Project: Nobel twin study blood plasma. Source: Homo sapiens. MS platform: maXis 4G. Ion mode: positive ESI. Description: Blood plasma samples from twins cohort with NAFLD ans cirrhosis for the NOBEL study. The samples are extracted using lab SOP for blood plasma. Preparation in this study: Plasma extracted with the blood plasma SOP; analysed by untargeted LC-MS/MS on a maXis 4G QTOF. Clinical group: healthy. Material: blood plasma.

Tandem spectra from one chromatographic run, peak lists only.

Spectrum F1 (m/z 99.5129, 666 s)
76.9369	15
79.0037	14
79.9980	18
83.9952	14
88.0053	78
89.0051	59
90.0047	13
97.0097	100
98.0092	41

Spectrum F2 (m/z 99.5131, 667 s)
78.9985	17
79.9958	10
80.9400	4
83.9971	5
84.9936	14
86.9268	5
88.0037	57
89.0008	6
96.0129	5
96.9861	6
97.0101	100
98.0093	29

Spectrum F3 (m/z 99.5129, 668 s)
78.9998	28
79.9976	17
83.9975	7
87.9787	2
88.0052	69
89.0021	24
97.0106	100
98.0053	7

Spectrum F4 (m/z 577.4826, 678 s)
95.0865	33
121.1013	28
125.0982	29
279.2326	60
461.3640	62
463.3866	27
539.4472	29
557.4567	100
558.4596	39
559.4749	64
560.4808	29
561.4915	28
575.4658	50
577.4796	62

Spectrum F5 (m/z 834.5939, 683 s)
86.0947	9
124.9995	10
184.0725	100
224.2397	19
236.2380	67
237.2409	11
252.2679	9
264.2710	39
265.2737	14
492.4773	42
493.4799	15
510.4866	10
816.5778	19
817.5933	9

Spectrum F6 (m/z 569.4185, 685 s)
95.0867	3
109.1015	3
133.1036	2
159.1128	2
173.1342	2
184.0728	3
235.2086	3
267.2742	3
279.2346	4
299.2423	3
549.4490	2
566.3478	3
566.4484	3
569.4202	100

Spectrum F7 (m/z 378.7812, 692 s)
81.0699	4
95.0858	7
104.1055	4
107.0875	3
123.1170	4
124.9996	13
163.1536	3
184.0747	100
185.0768	8
239.2400	3
240.0997	4
261.2258	4
343.7423	8
378.7799	13

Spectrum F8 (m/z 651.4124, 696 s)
145.0155	9
174.9912	8
184.0722	45
185.0126	19
213.0419	15
281.2583	7
371.1734	52
373.1673	12
386.1854	10
389.1881	13
391.2031	42
648.4363	8
649.4380	8
651.4126	100

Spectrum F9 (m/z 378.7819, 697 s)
81.0692	14
86.0983	12
95.0865	9
109.1013	4
124.9997	13
149.0965	5
184.0739	100
317.2467	5
343.7535	8
344.7461	5
345.3463	7
350.7494	5
363.3673	4
378.7824	9

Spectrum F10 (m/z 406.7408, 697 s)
81.0693	36
105.0721	18
133.1598	17
151.1443	26
184.0739	100
191.0076	16
199.0322	20
265.2169	18
287.2728	16
315.7224	25
324.6595	19
357.2361	41
375.2454	26
406.7433	36

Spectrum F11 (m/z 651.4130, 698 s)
156.9795	9
167.0390	10
170.9967	16
184.0740	23
185.0094	9
189.0059	17
371.1751	81
372.1765	21
373.1729	17
374.1737	10
391.2045	13
648.4353	31
649.3911	11
651.4166	100

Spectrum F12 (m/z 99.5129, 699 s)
79.0006	36
79.9975	7
88.0034	32
89.0021	10
97.0101	100
98.0030	31

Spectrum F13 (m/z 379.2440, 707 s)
86.0965	4
109.1004	6
124.9988	9
184.0742	100
185.0744	5
246.2202	4
251.1245	19
252.1229	12
262.2471	5
318.1735	10
370.2408	23
370.7352	8
371.2351	4
379.2452	23

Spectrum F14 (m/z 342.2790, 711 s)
83.0680	5
86.0980	9
123.0790	5
124.9983	7
169.1551	5
170.9948	5
184.0754	100
185.0681	8
255.1166	5
262.2560	51
263.2605	17
264.2504	7
314.3821	5
314.7479	6

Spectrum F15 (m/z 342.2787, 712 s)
113.0580	6
125.1320	5
166.0639	6
166.1575	5
184.0734	100
185.0836	6
187.0052	5
197.0800	6
209.1803	6
223.1580	11
250.1302	5
258.1188	5
262.2536	57
289.1565	5

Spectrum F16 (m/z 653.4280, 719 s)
170.9962	9
189.0060	7
230.0460	10
371.1755	13
373.1806	11
375.1796	10
389.1813	19
391.2002	100
392.2017	20
393.1974	24
394.1966	8
650.4619	13
651.4178	10
653.4184	39

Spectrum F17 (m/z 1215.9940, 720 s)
337.2347	2
339.2516	23
340.2552	4
617.4757	9
618.4821	4
619.4917	100
620.4955	45
621.4968	8
622.5029	2

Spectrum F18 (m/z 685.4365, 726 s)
86.0927	2
125.0002	7
155.1113	2
184.0741	39
185.0838	2
255.0611	2
279.2371	2
281.0519	2
349.2426	2
359.0383	2
373.1813	6
653.4220	3
654.4268	2
685.4346	100

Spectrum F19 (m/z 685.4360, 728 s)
86.0963	2
125.0009	9
137.0113	3
184.0742	99
185.0757	4
301.0930	2
391.2042	3
653.4232	2
685.4365	100

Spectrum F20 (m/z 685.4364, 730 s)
86.0972	7
124.9999	6
184.0744	100
185.0778	3
685.4363	53

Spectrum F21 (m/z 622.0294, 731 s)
225.9296	3
245.9334	3
339.2517	31
340.2531	6
351.9640	3
393.9698	3
475.9941	3
477.9861	5
540.0046	9
558.0161	4
618.4925	3
619.4923	54
620.4961	32
622.0305	100

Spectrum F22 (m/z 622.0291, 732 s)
243.9383	2
245.9389	3
269.9385	3
289.9443	3
309.9514	2
339.2518	23
340.2589	4
393.9711	4
413.9771	2
477.9871	4
540.0095	7
619.4909	59
620.4953	31
622.0289	100

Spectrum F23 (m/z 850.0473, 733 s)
125.0010	7
184.0739	100
185.0739	5
663.4956	4
675.9743	5
787.4875	2
807.9993	31
809.0103	8
832.5915	17
833.5853	7
834.5952	6
846.5523	3
846.5984	3
850.0447	6

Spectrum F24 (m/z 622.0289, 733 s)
119.0869	2
227.9251	2
245.9388	2
269.9368	2
287.9455	2
339.2509	20
340.2532	5
477.9917	3
540.0062	5
558.0147	2
618.5059	2
619.4910	78
620.4942	39
622.0292	100

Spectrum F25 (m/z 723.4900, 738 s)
124.9991	11
184.0740	100
327.0784	13
383.1414	12
439.2051	15
440.2069	6
495.2651	27
496.2672	10
551.3260	17
607.3925	10
663.4554	41
664.4585	19
685.4390	33
686.4359	12

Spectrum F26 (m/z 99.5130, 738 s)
88.0058	38
89.0053	28
97.0103	100
98.0111	22

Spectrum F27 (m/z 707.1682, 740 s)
124.9998	11
166.0640	8
184.0752	100
185.0768	35
186.0754	10
223.0643	11
224.0649	8
371.1083	9
372.1074	8
373.0980	14
703.5739	17
704.5644	14
704.6039	8
707.1704	100

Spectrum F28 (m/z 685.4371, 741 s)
125.0006	7
184.0741	100
185.0817	2
685.4371	37

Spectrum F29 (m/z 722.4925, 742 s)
184.0739	100
327.0792	38
383.1417	36
439.2024	40
440.2065	14
495.2660	63
496.2707	15
551.3281	37
552.3334	17
607.3918	31
663.4539	88
664.4574	52
685.4360	77
686.4373	15

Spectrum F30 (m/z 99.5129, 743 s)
79.0023	10
88.0045	92
97.0105	100
98.0092	30

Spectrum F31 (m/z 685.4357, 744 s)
125.0006	6
184.0740	100
185.0780	3
685.4363	52

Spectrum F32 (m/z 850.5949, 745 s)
86.0958	2
125.0012	7
184.0740	100
185.0787	6
245.9342	3
675.9770	3
808.0016	25
809.0063	6
832.5875	20
833.5876	10
834.5922	5
835.6039	2
848.5869	3
850.5967	4

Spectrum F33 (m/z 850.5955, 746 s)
86.0989	3
125.0006	6
184.0748	100
185.0759	6
245.9384	3
675.9789	3
808.0021	31
809.0109	5
832.5760	16
833.5861	13
834.5982	4
835.6030	3
850.5970	6

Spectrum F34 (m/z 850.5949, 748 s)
124.9999	8
184.0742	100
185.0792	6
675.9915	2
808.0021	20
809.0071	4
832.5836	25
833.5915	17
834.5919	9
835.5984	3
850.5984	6

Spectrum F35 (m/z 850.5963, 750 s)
86.0971	3
125.0005	3
184.0740	100
185.0770	5
675.9802	4
808.0045	35
808.9977	7
832.5823	21
833.5929	10
834.5944	6
848.5774	2
850.5955	3

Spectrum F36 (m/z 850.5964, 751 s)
86.0966	4
125.0002	6
184.0745	100
185.0766	8
675.9857	6
808.0001	42
809.0092	8
832.5845	21
833.5883	13
834.5928	7
835.6040	3
848.5869	2
850.5883	6

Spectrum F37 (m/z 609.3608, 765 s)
83.0843	3
145.1021	4
175.1449	3
183.0646	5
205.1079	4
223.0815	3
225.0591	3
237.2250	4
321.1678	3
345.2544	3
471.3732	3
588.5157	3
607.4984	3
609.3602	100

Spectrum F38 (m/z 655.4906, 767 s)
119.0855	25
143.9997	4
184.0749	9
203.0229	4
227.0923	4
271.1121	4
271.1552	6
319.2209	5
335.1565	4
373.1588	7
617.4122	4
653.3862	100
653.4780	4
655.4921	62

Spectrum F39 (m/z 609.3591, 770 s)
123.0406	5
155.0305	6
184.0761	7
209.0111	4
234.1680	5
240.0881	4
243.0943	4
245.1725	4
337.1615	4
371.9612	4
405.3750	4
419.3895	5
531.2771	4
609.3554	100

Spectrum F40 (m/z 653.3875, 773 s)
97.1079	4
111.0440	4
166.0688	3
181.0863	5
354.1818	4
380.1765	4
521.2489	4
533.4932	5
544.4686	4
617.3945	4
632.4928	5
650.4318	10
651.5625	4
653.3882	100

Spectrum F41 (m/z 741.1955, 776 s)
149.0470	28
167.0563	22
225.0439	22
239.0961	24
281.0515	16
299.0629	100
300.0634	25
301.0622	12
355.0708	23
359.0280	31
429.0912	21
503.1093	31
505.1125	12
599.5028	12

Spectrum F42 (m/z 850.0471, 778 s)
125.0013	3
184.0740	100
185.0779	3
248.9164	3
299.9336	3
543.9611	3
675.9787	6
808.0002	72
809.0002	13
832.5870	13
833.5825	7
834.6028	13
835.6116	8
850.0507	10

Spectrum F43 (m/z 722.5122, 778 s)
81.0711	13
119.0861	11
135.1157	11
165.1654	14
184.0728	61
185.0779	14
359.2597	100
360.2597	21
361.2660	26
364.2646	36
383.1426	12
437.7763	12
720.5963	11
722.5091	50

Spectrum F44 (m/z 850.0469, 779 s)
125.0014	6
146.9813	4
184.0742	100
185.0806	4
245.9350	4
319.9292	3
675.9821	9
807.9985	58
809.0065	10
832.5874	9
833.5833	6
834.5988	11
835.6041	7
850.0460	6

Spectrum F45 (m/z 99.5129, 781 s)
78.9967	4
84.9948	11
88.0046	49
89.0040	31
93.0016	15
97.0100	100
98.0045	9

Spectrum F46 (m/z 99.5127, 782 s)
88.0060	100
89.0010	33
97.0107	75
98.0078	12

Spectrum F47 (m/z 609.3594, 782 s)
83.0847	4
95.0832	3
121.0992	4
139.0364	3
153.1657	4
271.1150	3
284.9900	3
285.0128	3
343.0089	4
567.2361	3
589.5235	3
607.3462	4
607.4907	7
609.3589	100

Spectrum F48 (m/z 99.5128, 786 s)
88.0032	26
97.0096	100

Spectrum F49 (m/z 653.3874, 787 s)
123.0402	3
156.9797	3
175.0017	3
184.0701	3
189.0094	3
225.0477	4
386.2006	3
451.2864	3
582.2892	3
613.3167	3
615.3928	3
619.4108	3
651.4550	4
653.3857	100

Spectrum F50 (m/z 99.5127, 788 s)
84.0001	5
88.0047	53
89.0023	19
93.0029	6
97.0092	100
97.9458	2
98.0076	27

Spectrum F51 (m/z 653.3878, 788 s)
151.0084	4
199.0260	6
235.1481	3
292.1209	5
345.1577	6
401.1986	5
403.2632	4
471.4319	4
500.5070	4
598.5643	6
615.3867	7
617.4276	5
619.3949	4
653.3900	100

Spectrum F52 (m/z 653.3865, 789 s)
109.1017	3
177.0996	4
184.0794	4
287.0744	2
299.2617	3
337.1657	3
340.1416	2
357.1557	3
605.2913	3
615.4019	2
618.4074	3
634.5688	3
635.5884	3
653.3898	100

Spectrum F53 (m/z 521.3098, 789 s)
91.0577	3
104.1065	5
167.0570	5
184.0716	18
222.0590	5
223.0690	5
225.0455	9
266.9947	4
281.0488	12
281.2485	4
299.0619	31
300.0653	10
519.4408	4
521.3099	100

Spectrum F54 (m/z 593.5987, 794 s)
223.0615	5
225.0417	11
281.0471	12
297.0792	17
299.0637	31
299.2619	10
309.3253	22
310.3119	100
311.3158	26
327.3360	19
328.3364	5
355.0702	18
356.0728	8
593.5948	43

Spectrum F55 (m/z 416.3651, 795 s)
86.0979	2
122.0731	7
135.0807	3
150.0680	17
151.0758	70
152.0807	11
163.0796	3
164.0831	3
177.0913	5
184.0738	4
191.1072	11
192.1107	2
205.1208	2
416.3655	100

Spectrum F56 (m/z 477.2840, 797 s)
115.0744	6
115.9654	5
138.1392	4
156.0167	4
182.0898	5
247.1320	4
321.2393	5
365.1553	4
380.1595	4
401.3799	4
474.2238	4
475.2218	6
475.4042	6
477.2815	100

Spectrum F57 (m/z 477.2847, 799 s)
123.0400	3
123.0808	3
141.0840	3
143.0753	4
167.0667	3
199.0935	3
206.1245	4
263.1317	3
311.2981	5
363.1771	7
419.2270	4
438.3414	4
475.3928	5
477.2813	100

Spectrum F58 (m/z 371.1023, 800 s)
83.0845	11
175.1500	11
266.9971	14
267.9954	12
268.1647	10
268.9804	23
280.9482	11
285.0115	21
299.0575	15
355.0720	100
356.0697	14
369.3557	35
369.4012	11
371.1042	18

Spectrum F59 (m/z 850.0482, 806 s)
86.0966	3
125.0001	7
184.0741	100
185.0766	4
186.0768	2
807.9988	48
808.9996	6
832.5821	5
833.5853	4
834.6018	21
835.5989	8
850.0477	9

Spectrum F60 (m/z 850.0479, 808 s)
86.0970	3
124.9999	5
184.0744	100
185.0764	6
212.9144	3
245.9369	4
675.9868	5
808.0020	63
809.0034	11
832.5812	6
833.5887	3
834.5989	23
835.6041	9
850.0485	8

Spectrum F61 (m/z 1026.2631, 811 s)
223.0673	20
266.9992	23
281.0526	26
285.0107	53
299.0634	49
355.0721	100
356.0731	26
357.0720	25
359.0262	62
371.0995	80
372.1071	42
373.0988	21
445.1206	46
446.1263	20

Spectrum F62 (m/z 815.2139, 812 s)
149.0456	23
184.0739	100
221.0847	18
225.0428	18
239.0960	49
281.0509	21
285.0100	18
299.0612	43
300.0599	17
355.0707	96
356.0723	32
357.0634	22
359.0308	19
503.1141	19

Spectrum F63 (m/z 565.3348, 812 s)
95.0848	4
199.0674	3
245.2264	3
281.2960	3
282.2810	11
299.3046	2
310.2447	2
310.3127	18
397.1848	3
510.4839	2
545.5135	3
563.3390	3
563.5094	2
565.3353	100

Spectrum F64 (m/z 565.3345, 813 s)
282.2777	19
283.2859	3
299.3062	4
309.3341	2
310.3119	14
311.3218	5
319.2737	2
327.3420	5
528.4868	3
545.4877	2
563.2891	3
563.4156	4
563.5200	3
565.3358	100

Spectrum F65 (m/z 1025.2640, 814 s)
266.9987	23
281.0516	20
285.0115	20
299.0623	45
355.0698	91
356.0715	34
357.0699	17
359.0269	44
371.1020	100
372.1047	27
373.0989	19
445.1198	55
446.1229	20
447.1161	18

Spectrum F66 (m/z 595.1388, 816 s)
207.0314	21
223.0626	31
225.0423	43
267.0006	15
281.0514	47
285.0105	16
297.0817	36
299.0635	100
300.0667	20
301.0652	13
310.3138	17
355.0702	48
356.0704	18
357.0685	13

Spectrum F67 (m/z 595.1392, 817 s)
207.0320	22
223.0645	35
225.0447	58
281.0519	32
282.0520	22
283.0322	17
297.0861	48
298.0860	22
299.0631	100
300.0651	36
310.3164	22
355.0706	79
356.0751	20
357.0691	17

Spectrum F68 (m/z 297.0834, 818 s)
76.9144	56
83.0867	100
132.9379	46
135.1168	47
163.1114	53
195.0966	75
196.0723	52
226.0475	66
248.9921	48
265.0281	52
266.9995	73
279.2256	58
281.0598	66
282.0616	48

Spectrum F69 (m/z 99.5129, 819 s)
79.9975	10
88.0025	22
89.0010	26
94.8580	5
97.0094	100
98.0054	35

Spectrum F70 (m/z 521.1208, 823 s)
149.0451	9
167.0562	15
207.0310	22
208.0340	11
223.0644	81
224.0675	21
225.0439	53
227.0430	15
267.0007	9
281.0515	22
282.0515	9
299.0632	100
300.0642	23
301.0604	14

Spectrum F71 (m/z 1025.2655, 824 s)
223.0638	26
225.0426	23
266.9978	42
281.0517	31
285.0096	38
299.0612	51
355.0718	100
356.0732	34
359.0278	57
371.1031	91
372.1032	32
373.0950	23
429.0910	27
445.1188	59

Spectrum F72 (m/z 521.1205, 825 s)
149.0463	14
167.0570	11
184.0752	8
207.0340	13
223.0647	100
224.0663	26
225.0435	50
265.0216	9
281.0512	24
297.0815	11
299.0633	100
300.0646	31
301.0625	15
415.0381	13

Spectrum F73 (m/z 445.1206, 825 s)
147.0673	20
149.0472	34
165.0868	11
167.0568	21
207.0340	23
225.0441	36
341.0174	12
359.0308	100
360.0302	38
361.0293	23
429.0912	49
430.0929	29
443.2182	11
443.2976	24

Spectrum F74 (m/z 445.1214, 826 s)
91.0584	14
149.0472	52
167.0569	37
207.0329	25
223.0659	33
225.0417	37
227.0233	16
324.9855	15
359.0292	100
360.0305	45
361.0252	23
429.0951	60
430.0809	31
431.0980	15

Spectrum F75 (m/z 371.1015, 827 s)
91.0583	22
149.0477	16
250.9696	16
266.9987	60
268.9845	20
281.0516	23
283.0278	27
285.0078	59
287.0107	16
299.0606	19
355.0718	100
356.0690	56
369.1688	17
371.0992	34

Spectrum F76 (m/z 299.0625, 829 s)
91.0589	16
125.0188	14
158.9080	15
161.9739	15
225.0418	15
228.1562	14
248.9888	16
260.8546	15
265.0262	19
266.9922	17
281.0512	34
281.2495	14
283.0285	25
299.0601	100

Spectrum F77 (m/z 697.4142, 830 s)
85.0653	3
85.9123	2
125.0004	14
126.0291	2
155.0357	2
170.0583	3
181.0818	3
184.0743	94
185.0769	2
225.0669	3
227.7917	3
394.1576	2
694.4671	3
697.4149	100

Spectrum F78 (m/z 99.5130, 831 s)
83.9976	12
88.0056	31
88.0552	7
89.0032	8
97.0106	100
98.0111	25

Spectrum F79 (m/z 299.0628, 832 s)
81.0668	14
89.0583	11
123.1193	12
132.0924	10
168.0003	12
212.1238	13
248.9927	24
250.9865	11
267.0037	13
281.0590	31
282.0510	11
283.0311	21
283.0555	24
299.0621	100

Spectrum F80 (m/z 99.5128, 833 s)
79.0002	10
79.9975	10
83.9984	6
88.0048	9
97.0096	100
97.9847	6
98.0069	64

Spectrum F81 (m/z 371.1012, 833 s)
91.0563	18
95.0843	13
250.9708	9
266.9980	12
268.9792	9
281.0521	19
285.0102	70
286.0126	29
299.0588	10
355.0714	100
356.0705	23
357.0663	13
369.1954	14
369.2247	12

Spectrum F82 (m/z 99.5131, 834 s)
78.9996	11
81.9289	15
82.0638	11
88.0045	96
89.0016	11
96.9081	15
96.9833	21
97.0108	100
97.9548	8
98.0057	37

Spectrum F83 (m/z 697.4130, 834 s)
86.0956	3
125.0005	9
168.0420	2
184.0739	100
199.0572	2
240.9025	2
300.0584	2
370.2422	2
475.3231	2
638.4141	2
652.4047	2
694.6595	2
695.4780	3
697.4110	97

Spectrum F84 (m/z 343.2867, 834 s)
113.0611	7
115.0741	10
124.9990	11
135.0792	8
137.0565	11
149.0934	9
184.0731	100
185.0772	10
199.9929	11
239.2477	8
249.2391	7
261.8830	8
264.2681	73
341.1624	11

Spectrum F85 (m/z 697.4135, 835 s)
124.9995	10
165.0878	3
184.0736	93
209.9096	2
225.0576	2
289.8817	3
300.0609	3
529.2247	3
645.3629	4
645.3932	3
646.3787	3
695.3406	3
695.4470	3
697.4135	100

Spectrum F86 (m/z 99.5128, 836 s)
80.0025	10
88.0046	23
88.0578	14
89.0012	27
97.0092	100
98.0094	17

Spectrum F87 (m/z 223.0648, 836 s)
93.0469	43
111.1200	44
121.0191	41
123.0129	50
135.0881	41
166.0826	50
169.9458	49
170.9640	41
176.0161	58
180.1646	43
191.0026	91
200.9725	85
207.0336	100
209.0115	44

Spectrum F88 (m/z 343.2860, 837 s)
99.0441	11
101.0579	11
105.1109	12
124.9968	13
141.0669	11
172.1317	14
184.0744	100
197.0746	13
211.0967	20
221.2243	17
256.2716	14
262.8392	12
264.2708	79
341.1630	23

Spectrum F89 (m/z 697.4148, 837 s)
98.9828	2
125.0005	7
137.0613	3
164.0781	3
184.0741	75
201.0791	2
228.1473	2
277.1748	2
359.1719	3
645.3682	36
646.3701	5
693.4738	2
694.4485	2
697.4163	100

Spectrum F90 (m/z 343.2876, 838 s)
137.0577	13
143.9557	13
163.1528	18
171.0596	12
184.0744	100
185.0796	23
193.1198	14
264.2695	71
265.2704	62
279.9121	25
281.8844	14
301.2283	15
341.1359	12
341.1719	46

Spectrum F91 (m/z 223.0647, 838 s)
143.9576	34
147.1130	37
149.0291	31
155.9787	35
156.9767	35
159.9464	36
163.9099	47
167.0711	37
191.0082	53
196.9766	33
200.9740	54
209.0108	36
210.0118	49
223.0623	100
